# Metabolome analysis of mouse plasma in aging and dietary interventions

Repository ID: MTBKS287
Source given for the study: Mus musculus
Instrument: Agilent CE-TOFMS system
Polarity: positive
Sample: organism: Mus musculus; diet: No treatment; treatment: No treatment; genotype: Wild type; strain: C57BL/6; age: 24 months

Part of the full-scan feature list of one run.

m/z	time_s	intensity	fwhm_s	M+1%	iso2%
66.889	2746	3.4e3	11	-	-
66.719	2747	4.0e3	6	-	-
117.010	2747	2.8e3	7	-	-
125.039	2747	3.0e3	314	-	-
65.930	2749	9.3e3	5	-	-
116.986	2751	4.1e3	7	-	-
425.220	2753	6.4e3	7	-	-
135.002	2753	4.5e3	7	-	-
67.276	2755	2.7e3	6	-	-
93.054	2755	5.6e3	13	-	-
67.162	2757	3.5e3	3	-	-
67.242	2757	2.7e3	5	-	-
68.998	2758	6.0e3	115	-	-
107.073	2758	3.8e3	5	-	-
65.958	2759	8.9e3	7	-	-
116.986	2759	4.6e3	9	-	-
117.010	2759	2.8e3	7	-	-
66.160	2760	1.3e4	13	-	-
66.024	2762	8.5e3	5	-	-
162.995	2762	3.7e3	14	-	-
116.997	2763	5.8e3	17	-	-
84.962	2763	2.9e3	18	-	-
107.069	2765	3.7e3	4	-	-
93.054	2766	5.7e3	6	-	-
182.033	2766	3.0e3	59	-	-
84.077	2766	2.6e3	365	-	-
267.229	2766	2.6e3	3	-	-
66.277	2767	7.5e3	15	-	-
66.168	2767	1.3e4	7	-	-
425.213	2767	6.2e3	13	-	-
67.162	2767	3.4e3	6	-	-
165.003	2767	2.7e3	4	-	-
68.023	2768	3.9e3	11	-	-
297.246	2768	2.5e3	22	-	-
425.220	2769	7.1e3	10	-	-
66.648	2770	4.5e3	7	-	-
162.991	2771	5.0e3	23	-	-
297.239	2771	2.7e3	8	-	-
66.578	2771	4.7e3	7	-	-
68.017	2771	4.2e3	7	-	-
68.076	2771	2.8e3	7	-	-
67.361	2773	2.6e3	8	-	-
66.160	2773	1.3e4	3	-	-
66.540	2774	4.7e3	9	-	-
107.072	2774	4.2e3	34	-	-
251.073	2774	3.2e3	189	-	-
66.606	2775	4.5e3	5	-	-
134.997	2776	7.3e3	15	-	-
65.939	2777	9.4e3	5	-	-
135.002	2777	5.2e3	7	-	-
68.021	2777	4.2e3	35	-	-
66.709	2777	3.8e3	5	-	-
97.216	2777	2.5e3	8	-	-
116.986	2777	4.5e3	11	-	-
117.009	2777	2.6e3	8	-	-
66.029	2778	8.6e3	4	-	-
457.347	2778	2.5e3	7	-	-
64.020	2779	3.7e3	5	-	-
93.054	2780	5.2e3	12	-	-
67.138	2781	4.1e3	5	-	-
297.239	2781	2.7e3	10	-	-
67.389	2781	2.5e3	7	-	-
65.930	2784	9.5e3	10	-	-
116.986	2785	4.5e3	5	-	-
107.069	2785	3.7e3	5	-	-
117.010	2785	2.9e3	4	-	-
65.748	2786	1.3e4	6	-	-
67.257	2786	2.8e3	5	-	-
66.249	2787	7.6e3	7	-	-
425.220	2787	6.8e3	32	-	-
66.898	2789	3.3e3	4	-	-
83.149	2789	3.2e3	33	-	-
66.230	2792	8.4e3	5	-	-
67.181	2792	3.1e3	4	-	-
116.996	2794	5.9e3	11	-	-
67.238	2794	2.7e3	6	-	-
84.962	2795	3.2e3	89	-	-
67.275	2795	2.6e3	7	-	-
66.024	2795	8.7e3	7	-	-
68.018	2795	3.8e3	7	-	-
425.213	2796	6.9e3	10	-	-
97.211	2796	4.4e3	6	-	-
385.291	2796	2.5e3	17	-	-
487.359	2797	2.9e3	8	-	-
135.002	2798	5.8e3	17	-	-
93.050	2798	5.1e3	11	-	-
162.991	2798	4.9e3	18	-	-
66.780	2799	3.9e3	7	-	-
66.521	2799	4.9e3	3	-	-
67.346	2799	2.5e3	5	-	-
66.160	2800	1.3e4	19	-	-
64.980	2800	2.6e3	13	-	-
66.521	2801	4.9e3	3	-	-
67.271	2801	2.7e3	5	-	-
297.245	2803	2.5e3	26	-	-
66.964	2803	3.2e3	6	-	-
117.010	2803	2.6e3	5	-	-
425.213	2805	6.2e3	15	-	-
65.705	2805	1.5e4	5	-	-
66.446	2807	5.5e3	5	-	-
116.997	2807	5.4e3	5	-	-
68.024	2807	3.7e3	7	-	-
66.855	2807	3.6e3	7	-	-
93.054	2808	5.3e3	11	-	-
66.502	2811	5.1e3	3	-	-
66.554	2811	4.8e3	5	-	-
67.016	2811	3.1e3	5	-	-
87.080	2811	2.5e3	37	-	-
68.072	2811	2.5e3	4	-	-
66.620	2812	4.5e3	6	-	-
83.149	2813	2.9e3	39	-	-
66.752	2815	3.8e3	5	-	-
67.204	2815	3.2e3	6	-	-
64.018	2816	4.2e3	33	-	-
134.997	2817	5.3e3	14	-	-
68.019	2817	4.1e3	17	-	-
135.027	2817	2.6e3	8	-	-
162.990	2817	4.6e3	14	-	-
66.912	2819	3.4e3	4	-	-
65.785	2820	1.2e4	7	-	-
65.968	2820	8.8e3	6	-	-
107.072	2820	4.1e3	29	-	-
313.016	2820	3.3e3	22	-	-
67.021	2820	3.0e3	5	-	-
211.024	2821	1.2e4	22	13	-
87.082	2822	2.5e3	21	-	-
233.006	2823	4.4e3	23	-	-
64.019	2823	3.9e3	7	-	-
331.031	2823	3.6e3	11	-	-
251.018	2823	2.6e3	22	-	-
66.907	2824	3.3e3	6	-	-
66.024	2825	8.8e3	10	-	-
331.024	2826	3.2e3	3	-	-
251.067	2826	2.5e3	11	-	-
93.053	2827	5.0e3	9	-	-
67.166	2827	3.5e3	3	-	-
66.577	2827	4.7e3	7	-	-
197.229	2827	2.5e3	31	-	-
67.219	2828	3.0e3	10	-	-
68.017	2829	3.8e3	4	-	-
67.025	2829	3.2e3	5	-	-
74.135	2829	2.5e3	7	-	-
93.050	2830	4.6e3	10	-	-
116.986	2831	4.8e3	14	-	-
369.295	2831	4.0e3	7	-	-
117.010	2831	3.1e3	14	-	-
66.780	2831	3.6e3	9	-	-
67.285	2831	2.6e3	6	-	-
87.080	2831	2.5e3	10	-	-
66.493	2833	5.3e3	4	-	-
162.990	2833	3.9e3	7	-	-
97.220	2834	2.5e3	5	-	-
116.996	2835	5.4e3	9	-	-
413.331	2835	3.0e3	5	-	-
66.662	2835	4.2e3	4	-	-
66.761	2835	3.7e3	6	-	-
65.967	2837	8.8e3	7	-	-
67.361	2837	2.5e3	3	-	-
66.024	2837	8.5e3	4	-	-
66.361	2837	6.2e3	9	-	-
182.033	2839	2.9e3	31	-	-
385.291	2839	2.5e3	41	-	-
68.023	2841	3.9e3	9	-	-
164.984	2841	2.6e3	10	-	-
67.295	2841	2.7e3	6	-	-
297.239	2842	2.6e3	12	-	-
107.072	2845	4.2e3	79	-	-
66.743	2845	3.9e3	7	-	-
66.024	2846	8.4e3	5	-	-
425.213	2846	6.2e3	6	28	-
66.521	2846	5.0e3	5	-	-
68.022	2846	4.1e3	9	-	-
377.330	2846	3.2e3	103	-	-
66.427	2847	5.5e3	4	-	-
134.997	2847	5.1e3	11	-	-
66.879	2847	3.6e3	8	-	-
117.009	2847	2.8e3	9	-	-
116.986	2849	4.6e3	9	-	-
64.017	2849	4.4e3	51	-	-
65.719	2849	1.4e4	6	-	-
162.995	2849	3.7e3	23	-	-
67.011	2849	3.1e3	7	-	-
164.984	2850	2.5e3	9	-	-
66.333	2851	6.3e3	7	-	-
151.090	2851	4.4e3	184	-	-
66.775	2851	3.7e3	7	-	-
97.211	2853	2.5e3	3	-	-
425.213	2854	6.5e3	5	-	-
74.136	2854	2.6e3	7	-	-
135.002	2858	6.1e3	59	-	-
116.986	2858	5.4e3	10	-	-
162.991	2858	4.2e3	13	-	-
165.059	2858	3.5e3	86	-	-
116.996	2859	5.2e3	10	-	-
83.149	2859	2.8e3	11	-	-
93.054	2860	4.3e3	8	-	-
66.028	2861	8.9e3	13	-	-
297.239	2861	2.8e3	15	-	-
68.020	2862	4.3e3	21	-	-
87.080	2863	2.6e3	31	-	-
65.822	2865	1.2e4	8	-	-
457.353	2865	2.7e3	31	-	-
68.076	2867	2.4e3	7	-	-
64.979	2868	2.7e3	4	-	-
66.926	2869	3.3e3	8	-	-
425.213	2873	6.6e3	23	-	-
162.995	2873	3.4e3	23	-	-
67.238	2873	2.7e3	6	-	-
65.921	2874	9.6e3	4	-	-
116.997	2874	4.7e3	3	-	-
64.019	2874	3.6e3	3	-	-
66.172	2875	1.2e4	10	-	-
66.728	2875	3.9e3	8	-	-
83.149	2877	2.9e3	47	-	-
68.016	2879	4.1e3	7	-	-
67.025	2879	3.2e3	5	-	-
117.011	2879	2.9e3	4	-	-
64.016	2881	4.1e3	11	-	-
97.171	2881	6.0e3	21	-	-
67.021	2881	3.1e3	10	-	-
134.997	2882	4.2e3	4	-	-
65.733	2883	1.4e4	5	-	-
65.757	2884	1.4e4	7	-	-
66.188	2884	1.2e4	5	-	-
297.245	2884	2.6e3	27	-	-
165.063	2885	3.2e3	15	-	-
385.291	2886	2.6e3	13	-	-
193.036	2887	2.6e3	15	-	-
135.002	2887	5.5e3	5	-	-
65.911	2888	9.7e3	7	-	-
215.019	2889	3.9e3	24	-	-
297.239	2889	2.6e3	17	-	-
93.050	2889	4.7e3	20	-	-
66.709	2889	4.1e3	8	-	-
66.818	2889	3.9e3	9	-	-
66.926	2889	3.3e3	3	-	-
66.484	2890	5.2e3	7	-	-
87.081	2890	2.6e3	17	-	-
66.427	2891	5.7e3	5	-	-
425.220	2893	6.3e3	7	-	-
116.986	2897	4.7e3	13	-	-
135.026	2897	2.5e3	8	-	-
425.213	2899	6.5e3	11	-	-
66.446	2901	5.5e3	5	-	-
97.211	2901	2.6e3	7	-	-
65.762	2902	1.3e4	5	-	-
116.996	2903	4.7e3	3	-	-
67.332	2903	2.6e3	5	-	-
385.291	2903	2.6e3	35	-	-
68.020	2906	4.0e3	35	-	-
165.059	2906	4.0e3	13	-	-
182.033	2906	3.2e3	63	-	-
134.997	2907	6.3e3	14	-	-
66.160	2907	1.3e4	11	-	-
425.220	2907	6.7e3	3	-	-
297.245	2908	2.5e3	19	-	-
65.785	2909	1.3e4	4	-	-
74.136	2909	2.6e3	10	-	-
162.995	2910	3.9e3	5	-	-
97.172	2910	3.9e3	19	-	-
135.002	2911	5.5e3	17	-	-
116.996	2911	7.0e3	5	-	-
165.013	2911	2.7e3	17	-	-
93.054	2912	4.2e3	7	-	-
93.051	2913	4.5e3	38	-	-
162.990	2915	3.8e3	4	-	-
66.521	2917	5.1e3	12	-	-
107.069	2918	3.8e3	13	-	-
66.230	2919	8.4e3	6	-	-
162.995	2919	3.5e3	3	-	-
83.149	2919	2.8e3	7	-	-
67.299	2920	2.5e3	7	-	-
66.907	2921	3.3e3	10	-	-
425.213	2923	6.4e3	7	-	-
116.986	2923	5.0e3	13	-	-
75.079	2923	6.2e3	675	-	-
66.024	2924	8.8e3	7	-	-
68.998	2924	5.4e3	77	-	-
67.271	2924	2.7e3	3	-	-
68.019	2925	3.6e3	7	-	-
66.823	2926	3.6e3	6	-	-
64.017	2927	4.4e3	73	-	-
107.072	2927	3.6e3	20	-	-
51.106	2927	2.5e3	53	-	-
165.059	2927	3.6e3	44	-	-
67.304	2928	2.5e3	4	-	-
116.996	2929	5.6e3	5	-	-
116.986	2930	5.2e3	6	-	-
162.990	2930	4.2e3	6	-	-
164.984	2930	2.4e3	5	-	-
65.817	2931	1.3e4	6	-	-
66.181	2931	1.3e4	11	-	-
67.162	2931	3.4e3	7	-	-
117.010	2933	3.1e3	6	-	-
182.033	2933	3.0e3	73	-	-
135.002	2933	5.2e3	10	-	-
84.962	2933	2.8e3	10	-	-
162.995	2934	3.6e3	7	-	-
66.954	2935	3.2e3	8	-	-
66.634	2935	4.3e3	4	-	-
457.353	2935	3.0e3	91	33	-
183.211	2936	2.6e3	145	-	-
116.997	2937	5.4e3	5	-	-
67.011	2937	3.1e3	3	-	-
107.069	2937	3.8e3	10	-	-
68.076	2939	2.8e3	5	-	-
97.216	2939	2.5e3	7	-	-
297.246	2940	2.6e3	11	-	-
69.000	2941	4.7e3	26	-	-
87.080	2941	2.6e3	37	-	-
65.827	2943	1.2e4	9	-	-
116.986	2945	4.8e3	11	-	-
117.010	2945	3.0e3	11	-	-
107.072	2947	3.7e3	21	-	-
162.995	2950	3.4e3	7	-	-
135.002	2951	5.1e3	11	-	-
457.345	2951	2.6e3	7	-	-
51.106	2952	2.6e3	6	-	-
66.160	2953	1.2e4	7	-	-
93.053	2953	3.5e3	9	-	-
83.149	2953	3.1e3	25	-	-
51.106	2956	2.6e3	6	-	-
66.653	2957	4.4e3	5	-	-
107.069	2957	3.7e3	11	-	-
93.050	2958	3.9e3	25	-	-
68.020	2959	4.0e3	23	-	-
65.781	2960	1.3e4	7	-	-
116.986	2960	4.8e3	26	-	-
165.063	2960	3.5e3	5	-	-
67.361	2960	2.7e3	8	-	-
66.662	2962	4.2e3	6	-	-
297.245	2963	2.5e3	17	-	-
66.592	2963	4.6e3	9	-	-
162.995	2963	3.7e3	7	-	-
67.327	2963	2.8e3	7	-	-
51.106	2963	2.5e3	19	-	-
74.136	2964	2.7e3	12	-	-
66.160	2965	1.3e4	6	-	-
66.488	2965	5.2e3	5	-	-
385.291	2965	2.5e3	29	-	-
66.253	2966	7.5e3	6	-	-
421.354	2966	2.8e3	719	-	-
66.295	2967	6.9e3	5	-	-
64.020	2967	4.1e3	4	-	-
66.884	2967	3.3e3	8	-	-
84.962	2967	3.0e3	40	-	-
66.634	2968	4.3e3	5	-	-
68.072	2968	2.7e3	5	-	-
66.230	2969	7.8e3	8	-	-
66.785	2969	3.7e3	5	-	-
93.053	2969	3.6e3	8	-	-
66.408	2970	5.8e3	6	-	-
66.757	2970	3.9e3	6	-	-
66.973	2971	3.1e3	7	-	-
67.266	2971	2.6e3	5	-	-
65.968	2973	8.6e3	5	-	-
66.997	2973	3.0e3	7	-	-
117.010	2973	2.9e3	25	-	-
83.149	2973	2.8e3	9	-	-
74.135	2973	2.6e3	13	-	-
297.239	2973	2.4e3	6	-	-
93.050	2975	3.9e3	13	-	-
64.020	2975	3.9e3	7	-	-
65.658	2979	1.7e4	6	-	-
67.162	2980	3.4e3	5	-	-
134.997	2981	6.2e3	6	-	-
66.879	2981	3.3e3	5	-	-
66.324	2981	6.5e3	3	-	-
162.991	2981	5.3e3	24	-	-
165.059	2981	4.1e3	56	-	-
297.245	2981	2.6e3	11	-	-
135.002	2982	6.2e3	40	-	-
116.997	2982	5.9e3	6	-	-
66.587	2982	4.5e3	5	-	-
151.095	2982	4.0e3	5	-	-
425.213	2983	6.5e3	35	-	-
66.766	2983	3.8e3	6	-	-
66.954	2985	3.2e3	5	-	-
66.404	2985	5.6e3	6	-	-
66.024	2986	8.4e3	9	-	-
425.220	2986	6.2e3	11	-	-
65.944	2987	9.3e3	6	-	-
66.639	2987	4.3e3	3	-	-
93.053	2987	4.1e3	36	-	-
107.073	2988	3.9e3	39	-	-
377.330	2989	3.4e3	66	-	-
297.239	2990	2.7e3	13	-	-
66.530	2991	5.1e3	7	-	-
64.017	2993	4.4e3	98	-	-
66.230	2994	8.1e3	17	-	-
66.253	2994	7.8e3	4	-	-
87.080	2995	2.8e3	55	-	-
117.009	2996	3.1e3	9	-	-
65.574	2997	2.1e4	7	-	-
65.996	2997	9.1e3	9	-	-
425.219	2997	6.8e3	3	-	-
66.945	2999	3.2e3	7	-	-
65.883	2999	1.1e4	5	-	-
66.625	2999	4.7e3	9	-	-
151.090	3000	4.2e3	37	-	-
